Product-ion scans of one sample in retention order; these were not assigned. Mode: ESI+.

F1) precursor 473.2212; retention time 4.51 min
147.020, 131
165.031, 49
229.002, 52
305.034, 55
361.096, 120
417.158, 999
473.221, 437

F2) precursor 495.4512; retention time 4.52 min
141.068, 86
223.051, 311
224.054, 271
225.052, 285
413.269, 999
436.315, 76
439.136, 417

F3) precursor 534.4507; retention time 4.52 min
88.080, 127
88.114, 191
100.114, 108
143.158, 65
362.200, 52
377.098, 316
397.018, 162
397.041, 270
409.082, 110
418.158, 443
418.180, 55
433.156, 999
435.228, 113
435.347, 452
439.116, 341
452.386, 115
474.324, 472
534.447, 188

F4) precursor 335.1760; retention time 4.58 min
57.079, 36
159.084, 79
205.041, 56
213.126, 54
213.164, 42
215.144, 77
223.051, 150
227.083, 32
228.152, 75
241.159, 33
243.173, 128
256.957, 34
265.134, 34
271.204, 307
279.114, 202
283.153, 26
290.984, 72
335.180, 999

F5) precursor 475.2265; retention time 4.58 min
147.019, 85
148.025, 51
335.180, 58
362.102, 62
363.105, 58
417.160, 91
418.162, 314
419.164, 999
475.229, 773

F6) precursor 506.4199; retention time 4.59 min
88.078, 386
88.113, 633
100.115, 66
116.108, 48
147.020, 60
175.007, 44
227.198, 175
321.030, 138
321.042, 89
377.078, 222
377.093, 190
377.110, 64
418.163, 68
433.151, 343
489.219, 999
506.426, 578

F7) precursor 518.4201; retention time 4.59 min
83.089, 57
100.113, 427
102.091, 22
305.132, 36
361.190, 113
417.157, 132
417.257, 97
419.316, 30
473.319, 163
518.422, 999

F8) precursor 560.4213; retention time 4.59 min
88.078, 48
88.114, 188
361.190, 24
417.152, 99
417.245, 52
417.417, 17
473.312, 163
473.340, 18
560.420, 999

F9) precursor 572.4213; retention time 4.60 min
100.113, 145
185.153, 16
215.136, 17
223.061, 13
249.076, 19
279.138, 20
305.127, 47
335.174, 124
361.102, 42
361.185, 82
417.161, 318
417.260, 81
461.022, 26
473.214, 36
473.316, 170
572.423, 999

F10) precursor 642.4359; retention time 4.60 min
119.087, 81
369.223, 41
385.297, 104
487.343, 91
505.359, 201
512.199, 79
513.194, 110
568.258, 75
569.256, 130
625.321, 999
625.409, 415
642.438, 275

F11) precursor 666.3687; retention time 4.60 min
509.186, 119
565.245, 103
621.310, 999
666.367, 940

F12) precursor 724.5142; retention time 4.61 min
100.112, 96
101.113, 67
102.129, 359
103.089, 62
103.131, 100
184.073, 241
621.322, 60
622.310, 210
623.314, 623
624.312, 76
625.330, 61
683.232, 999

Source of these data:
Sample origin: Homo sapiens
Method: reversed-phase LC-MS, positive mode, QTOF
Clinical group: healthy control
Material: plasma
Treatment: rest
Data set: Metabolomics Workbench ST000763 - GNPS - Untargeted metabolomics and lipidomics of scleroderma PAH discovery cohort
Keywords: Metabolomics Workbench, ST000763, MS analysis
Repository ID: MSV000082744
